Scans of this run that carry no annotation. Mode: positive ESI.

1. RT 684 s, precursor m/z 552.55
n,mass/charge,Rel. Int.
1,75.022,22
2,75.024,34
3,75.027,22
4,117.072,55
5,117.078,24
6,145.101,16
7,149.095,16
8,155.138,15
9,161.132,16
10,219.145,15
11,286.218,100
12,286.227,72
13,286.239,26
14,287.211,18
15,287.219,28
16,287.223,31
17,287.231,18
18,328.256,29
19,328.261,39
20,328.269,40
21,328.276,28
22,329.271,18
23,346.270,38
24,346.278,47
25,346.286,39
26,347.271,18
27,347.289,15
28,368.257,20
29,368.263,16
30,397.207,15
31,399.149,15
32,399.158,15
33,403.141,18
34,403.147,15
35,438.164,18
36,440.156,16

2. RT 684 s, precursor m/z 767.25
n,mass/charge,Rel. Int.
1,75.023,5
2,117.070,18
3,283.048,5
4,285.045,10
5,286.218,17
6,328.243,6
7,328.266,100
8,329.274,21
9,330.262,6
10,330.273,6
11,336.055,9
12,338.044,21
13,340.046,16
14,342.042,7
15,346.281,26
16,347.279,5
17,368.252,11
18,391.050,10
19,393.044,9
20,444.054,11
21,446.047,9
22,448.042,6
23,499.057,8

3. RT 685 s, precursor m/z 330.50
n,mass/charge,Rel. Int.
1,75.024,100
2,76.026,8
3,77.022,4
4,117.072,16
5,242.228,6
6,286.218,22
7,287.221,7
8,287.228,4
9,328.266,6

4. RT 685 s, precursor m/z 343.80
n,mass/charge,Rel. Int.
1,75.024,100
2,76.025,5
3,77.019,2
4,77.022,3
5,77.024,2
6,117.072,23
7,118.075,2
8,230.206,3
9,230.214,4
10,242.230,10
11,242.235,7
12,242.239,5
13,286.220,67
14,287.224,19
15,288.209,3
16,288.216,4
17,328.259,3
18,328.264,3
19,328.269,3
20,328.274,3

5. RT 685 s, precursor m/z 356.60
n,mass/charge,Rel. Int.
1,74.041,11
2,75.024,100
3,76.025,10
4,109.099,10
5,117.072,45
6,118.031,31
7,182.190,45
8,183.173,16
9,226.172,8
10,226.181,16
11,256.213,56
12,257.207,14
13,257.216,16
14,274.219,21
15,284.205,23
16,286.218,13
17,300.197,8
18,352.278,16

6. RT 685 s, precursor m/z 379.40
n,mass/charge,Rel. Int.
1,69.067,13
2,75.024,100
3,117.072,39
4,118.028,21
5,118.034,25
6,149.021,17
7,226.177,12
8,256.210,46
9,257.209,16
10,274.215,16
11,286.218,49
12,286.230,39
13,287.219,16
14,300.199,15
15,328.266,36
16,342.243,11
17,368.263,66
18,369.257,20
19,369.271,16
20,370.250,11

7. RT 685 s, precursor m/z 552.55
n,mass/charge,Rel. Int.
1,75.023,28
2,109.099,14
3,117.070,41
4,121.104,12
5,135.082,15
6,155.144,14
7,159.118,15
8,171.139,12
9,175.148,12
10,195.066,17
11,219.145,14
12,286.192,12
13,286.223,100
14,287.197,12
15,287.219,19
16,328.271,35
17,329.261,12
18,346.268,45
19,346.281,43
20,347.274,12
21,347.284,21
22,393.114,12
23,397.213,12
24,403.147,14
25,435.170,12
26,436.180,14

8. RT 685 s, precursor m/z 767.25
n,mass/charge,Rel. Int.
1,117.072,20
2,283.048,9
3,285.045,11
4,286.223,15
5,287.047,9
6,328.264,100
7,329.269,27
8,330.268,9
9,336.055,16
10,338.047,29
11,340.046,21
12,342.037,8
13,342.047,9
14,346.276,25
15,347.279,8
16,368.252,11
17,368.263,11
18,391.055,12
19,393.052,11
20,444.045,11
21,446.056,17
22,448.043,8
23,497.061,8
24,499.063,8

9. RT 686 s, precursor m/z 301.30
n,mass/charge,Rel. Int.
1,71.086,3
2,74.038,3
3,75.026,77
4,76.027,6
5,77.022,5
6,85.102,3
7,88.057,5
8,117.070,5
9,118.029,4
10,143.082,2
11,242.226,22
12,243.228,4
13,256.210,4
14,258.187,7
15,286.220,100
16,287.219,27
17,288.224,6

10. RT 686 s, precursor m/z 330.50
n,mass/charge,Rel. Int.
1,75.024,100
2,76.026,9
3,77.020,4
4,117.072,19
5,118.072,3
6,242.230,9
7,286.218,25
8,287.219,20
9,287.228,15
10,287.240,3
11,288.221,2
12,328.266,8

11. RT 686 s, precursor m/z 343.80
n,mass/charge,Rel. Int.
1,75.026,100
2,76.026,4
3,117.072,25
4,118.032,2
5,118.073,2
6,230.212,5
7,242.230,9
8,286.220,68
9,287.221,17
10,288.216,4
11,328.266,4

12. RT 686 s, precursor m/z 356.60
n,mass/charge,Rel. Int.
1,74.038,7
2,74.045,9
3,75.026,100
4,81.071,7
5,85.100,7
6,117.075,27
7,118.031,28
8,182.193,33
9,183.171,7
10,183.177,13
11,226.175,10
12,256.174,6
13,256.190,10
14,256.213,44
15,257.209,18
16,274.219,16
17,274.229,10
18,284.207,19
19,286.218,28
20,300.197,7
21,342.245,9
22,352.302,7

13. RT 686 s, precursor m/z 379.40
n,mass/charge,Rel. Int.
1,75.026,100
2,75.032,20
3,81.068,13
4,95.085,17
5,109.102,12
6,117.072,40
7,118.031,31
8,149.018,13
9,149.028,24
10,169.154,12
11,182.191,12
12,256.213,63
13,257.214,17
14,274.219,32
15,286.216,54
16,286.225,56
17,287.223,19
18,300.201,12
19,328.264,22
20,342.245,15
21,368.266,65
22,369.262,17
23,370.250,13
24,370.280,12

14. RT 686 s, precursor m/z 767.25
n,mass/charge,Rel. Int.
1,117.073,16
2,285.050,7
3,286.216,12
4,286.228,11
5,328.269,100
6,329.266,24
7,336.058,12
8,338.047,20
9,340.049,21
10,342.039,8
11,342.052,7
12,346.281,26
13,347.287,7
14,368.252,8
15,368.263,9
16,391.044,10
17,391.058,9
18,393.052,10
19,395.046,7
20,444.051,11
21,446.062,11
22,448.048,8
23,499.057,8
24,501.053,7

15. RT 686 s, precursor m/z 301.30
n,mass/charge,Rel. Int.
1,71.082,3
2,74.043,6
3,75.026,97
4,76.025,7
5,77.022,4
6,88.054,5
7,88.060,3
8,117.073,7
9,118.029,2
10,242.212,3
11,242.228,17
12,243.230,4
13,258.180,4
14,258.196,5
15,286.220,100
16,287.225,24
17,288.223,8

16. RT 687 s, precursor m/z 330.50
n,mass/charge,Rel. Int.
1,75.024,100
2,76.026,8
3,77.023,3
4,117.072,16
5,118.073,2
6,242.230,6
7,286.218,23
8,287.218,17
9,287.225,14
10,328.266,5

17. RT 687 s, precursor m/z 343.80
n,mass/charge,Rel. Int.
1,75.026,100
2,76.025,5
3,77.022,2
4,117.073,23
5,118.076,2
6,230.210,3
7,242.232,9
8,286.220,61
9,286.241,3
10,287.221,17
11,288.221,4
12,328.261,3

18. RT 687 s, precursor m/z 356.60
n,mass/charge,Rel. Int.
1,74.044,9
2,75.026,100
3,76.027,7
4,95.083,10
5,117.065,12
6,117.073,35
7,118.027,28
8,182.172,7
9,182.189,24
10,183.169,9
11,183.175,16
12,200.196,10
13,226.178,11
14,256.210,52
15,256.221,29
16,257.207,14
17,274.217,13
18,282.182,9
19,284.200,23
20,284.212,24
21,286.220,26
22,342.240,14
23,352.285,7

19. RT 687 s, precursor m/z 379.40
n,mass/charge,Rel. Int.
1,75.024,100
2,76.022,10
3,76.026,14
4,81.069,11
5,117.073,47
6,118.026,15
7,118.033,30
8,149.024,26
9,182.193,10
10,256.215,74
11,257.207,11
12,274.217,24
13,275.219,11
14,286.218,64
15,287.216,21
16,288.221,10
17,300.189,13
18,300.203,16
19,318.208,14
20,328.253,19
21,328.266,31
22,342.250,23
23,368.260,40
24,369.262,13

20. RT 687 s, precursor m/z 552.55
n,mass/charge,Rel. Int.
1,75.024,28
2,95.088,10
3,107.083,12
4,107.087,14
5,109.099,13
6,117.065,12
7,117.073,38
8,125.092,10
9,125.096,12
10,161.130,12
11,184.068,16
12,184.071,16
13,184.075,21
14,184.081,12
15,195.068,12
16,286.218,100
17,286.225,89
18,286.239,21
19,287.216,20
20,287.228,19
21,328.248,12
22,328.261,29
23,328.268,33
24,328.273,33
25,328.284,16
26,346.259,11
27,346.272,39
28,346.278,42
29,346.299,11
30,347.278,13
31,358.145,13
32,403.149,14
33,436.164,12
34,438.161,12
35,438.179,13
36,438.181,13

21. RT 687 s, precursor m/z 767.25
n,mass/charge,Rel. Int.
1,117.075,15
2,285.045,5
3,286.213,10
4,328.268,100
5,329.271,23
6,330.267,6
7,336.055,11
8,338.051,22
9,340.046,15
10,342.047,7
11,346.272,23
12,347.273,5
13,352.277,5
14,368.265,10
15,391.052,10
16,393.052,9
17,395.048,5
18,444.059,9
19,446.053,13
20,448.057,5
21,497.054,6
22,499.062,5
23,501.065,6

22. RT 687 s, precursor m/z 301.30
n,mass/charge,Rel. Int.
1,71.084,3
2,74.039,4
3,75.026,99
4,76.026,8
5,77.025,4
6,81.071,4
7,88.059,6
8,107.088,3
9,117.073,7
10,118.033,4
11,119.081,4
12,131.079,3
13,131.089,3
14,149.021,3
15,242.228,21
16,243.232,6
17,256.208,5
18,258.189,6
19,259.188,3
20,286.201,13
21,286.222,100
22,287.214,24
23,287.226,36
24,288.223,8

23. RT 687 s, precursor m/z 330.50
n,mass/charge,Rel. Int.
1,75.024,100
2,76.026,7
3,77.022,3
4,77.024,3
5,117.072,15
6,118.073,2
7,242.230,5
8,286.220,20
9,287.221,6
10,287.226,5
11,328.266,5

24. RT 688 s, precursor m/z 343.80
n,mass/charge,Rel. Int.
1,71.085,4
2,74.040,2
3,75.026,100
4,76.026,6
5,77.023,3
6,117.072,29
7,118.073,3
8,230.214,6
9,242.230,13
10,243.227,3
11,286.220,93
12,287.223,24
13,288.221,7
14,328.266,4
15,328.276,3

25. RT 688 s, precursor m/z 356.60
n,mass/charge,Rel. Int.
1,74.044,10
2,75.023,100
3,95.085,10
4,117.072,49
5,118.030,42
6,169.161,8
7,182.193,50
8,183.175,20
9,200.200,12
10,226.174,12
11,226.189,7
12,256.206,72
13,257.211,17
14,258.214,8
15,274.224,19
16,284.202,27
17,286.215,29
18,300.199,8
19,342.245,17
20,344.265,7
21,352.283,8

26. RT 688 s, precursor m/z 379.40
n,mass/charge,Rel. Int.
1,75.026,100
2,95.088,14
3,117.070,51
4,118.027,19
5,118.037,20
6,149.023,20
7,161.132,12
8,169.155,12
9,256.208,59
10,257.207,17
11,274.217,27
12,286.201,14
13,286.220,70
14,287.216,24
15,300.199,17
16,328.266,32
17,342.240,17
18,368.260,67
19,369.265,26

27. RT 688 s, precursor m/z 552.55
n,mass/charge,Rel. Int.
1,75.024,25
2,75.027,28
3,109.100,15
4,109.102,15
5,117.073,39
6,117.076,24
7,119.086,13
8,125.092,15
9,135.083,16
10,135.115,15
11,147.116,18
12,155.142,16
13,161.128,15
14,175.146,13
15,175.148,13
16,184.066,13
17,184.071,29
18,184.075,26
19,184.081,16
20,286.218,100
21,286.222,98
22,286.239,21
23,287.209,20
24,287.218,20
25,287.223,23
26,328.263,42
27,328.266,42
28,328.273,27
29,328.284,15
30,329.271,13
31,346.267,41
32,346.275,59
33,346.280,54
34,358.145,16
35,438.173,15
36,438.179,15

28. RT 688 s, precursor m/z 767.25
n,mass/charge,Rel. Int.
1,117.070,17
2,285.052,10
3,286.222,17
4,328.266,100
5,329.268,25
6,336.050,18
7,338.051,33
8,340.046,25
9,342.041,12
10,346.275,29
11,368.260,11
12,391.049,13
13,393.043,13
14,395.045,10
15,444.053,15
16,446.047,15
17,448.051,11

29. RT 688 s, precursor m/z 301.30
n,mass/charge,Rel. Int.
1,71.084,4
2,75.026,98
3,76.023,7
4,77.019,4
5,88.051,3
6,88.058,5
7,107.083,3
8,117.068,7
9,118.029,3
10,119.082,3
11,131.084,4
12,149.021,4
13,214.199,3
14,242.230,17
15,243.223,4
16,256.217,3
17,258.194,7
18,259.183,3
19,286.198,6
20,286.222,100
21,287.221,32
22,288.211,7
23,288.226,7

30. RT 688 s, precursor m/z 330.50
n,mass/charge,Rel. Int.
1,75.024,100
2,76.025,10
3,77.020,4
4,77.023,4
5,117.071,20
6,118.073,3
7,242.227,8
8,286.218,33
9,287.221,9
10,288.218,3
11,288.223,3
12,328.266,8

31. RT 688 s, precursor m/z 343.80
n,mass/charge,Rel. Int.
1,71.084,2
2,75.026,100
3,76.026,6
4,77.022,3
5,88.057,2
6,117.073,28
7,118.075,2
8,230.208,5
9,230.214,5
10,242.230,12
11,243.227,3
12,243.234,3
13,286.218,84
14,287.221,20
15,287.223,20
16,287.235,7
17,288.221,6
18,328.260,3
19,328.268,4

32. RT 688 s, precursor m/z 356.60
n,mass/charge,Rel. Int.
1,74.043,9
2,75.024,100
3,117.075,36
4,118.032,29
5,182.187,35
6,183.169,12
7,200.198,12
8,226.174,14
9,256.205,68
10,257.207,16
11,274.212,12
12,274.221,18
13,282.185,9
14,284.198,25
15,285.214,9
16,286.215,34
17,300.196,16
18,342.237,9
19,342.245,11
20,344.270,9
21,352.285,11

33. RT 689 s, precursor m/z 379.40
n,mass/charge,Rel. Int.
1,75.027,100
2,77.020,14
3,95.086,13
4,117.070,43
5,118.029,33
6,118.035,29
7,149.021,19
8,200.198,11
9,256.208,71
10,257.213,16
11,274.212,24
12,274.221,25
13,286.222,58
14,287.221,21
15,300.199,19
16,328.260,21
17,328.273,19
18,342.242,14
19,368.260,55
20,369.262,24

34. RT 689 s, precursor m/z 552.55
n,mass/charge,Rel. Int.
1,75.023,18
2,75.026,22
3,95.082,14
4,109.102,11
5,117.073,42
6,117.076,23
7,133.099,15
8,133.102,15
9,135.083,14
10,147.114,14
11,155.142,15
12,159.115,14
13,161.135,12
14,184.066,12
15,184.069,25
16,184.073,28
17,184.079,18
18,195.066,14
19,286.206,34
20,286.218,100
21,286.222,84
22,287.216,22
23,287.223,17
24,328.253,22
25,328.263,31
26,328.273,22
27,328.281,17
28,329.276,12
29,346.270,50
30,346.280,58
31,346.293,16
32,347.284,14
33,351.259,12
34,364.133,12
35,368.254,14
36,403.146,12

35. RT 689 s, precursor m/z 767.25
n,mass/charge,Rel. Int.
1,117.073,12
2,286.220,18
3,287.046,9
4,328.266,100
5,328.289,12
6,329.268,18
7,330.259,10
8,336.057,19
9,338.049,27
10,340.048,24
11,342.046,10
12,346.283,21
13,352.277,11
14,368.262,17
15,391.049,15
16,391.060,10
17,393.046,16
18,444.050,16
19,446.053,12
20,499.046,8

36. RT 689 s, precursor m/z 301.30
n,mass/charge,Rel. Int.
1,74.042,4
2,75.024,73
3,76.023,4
4,77.020,3
5,88.055,4
6,95.086,2
7,117.075,4
8,118.034,2
9,133.099,2
10,214.040,3
11,215.049,4
12,216.043,3
13,242.228,21
14,242.243,6
15,243.236,5
16,244.238,2
17,256.212,3
18,258.185,4
19,286.223,100
20,287.226,31
21,288.211,7

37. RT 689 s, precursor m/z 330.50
n,mass/charge,Rel. Int.
1,75.024,100
2,76.026,8
3,77.022,4
4,117.072,16
5,118.072,2
6,242.228,6
7,286.220,21
8,287.223,7
9,328.263,5
10,328.268,5

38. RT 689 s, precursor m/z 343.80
n,mass/charge,Rel. Int.
1,75.024,100
2,76.027,7
3,77.022,3
4,117.073,22
5,118.075,3
6,230.208,3
7,242.230,7
8,243.236,3
9,286.220,60
10,287.221,15
11,288.219,4
12,328.268,3

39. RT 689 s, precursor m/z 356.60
n,mass/charge,Rel. Int.
1,74.039,9
2,75.026,100
3,115.058,7
4,117.072,34
5,118.027,22
6,118.034,25
7,149.023,7
8,182.191,28
9,183.175,10
10,183.186,7
11,200.198,10
12,226.181,9
13,256.210,59
14,257.198,10
15,257.211,18
16,274.207,7
17,274.221,18
18,284.198,16
19,284.207,24
20,286.215,33
21,286.227,23
22,342.255,13
23,344.257,9
24,352.286,10

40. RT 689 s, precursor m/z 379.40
n,mass/charge,Rel. Int.
1,75.026,100
2,76.026,11
3,81.068,10
4,95.086,13
5,117.075,40
6,118.030,23
7,149.024,19
8,169.157,11
9,256.185,10
10,256.203,46
11,274.221,23
12,286.211,54
13,286.239,10
14,287.226,13
15,300.199,20
16,318.216,11
17,328.271,38
18,329.266,11
19,368.263,61
20,369.257,26
21,370.266,10

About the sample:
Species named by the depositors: Water
Study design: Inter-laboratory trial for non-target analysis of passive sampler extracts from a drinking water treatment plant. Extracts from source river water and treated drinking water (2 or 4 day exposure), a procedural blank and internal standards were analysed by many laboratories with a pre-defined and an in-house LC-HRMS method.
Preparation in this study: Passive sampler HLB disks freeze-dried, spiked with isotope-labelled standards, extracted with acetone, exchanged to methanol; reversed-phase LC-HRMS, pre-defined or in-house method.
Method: in-house method, reversed-phase LC-HRMS
Material: river water passive sampler extract
Tags: Network
Accession: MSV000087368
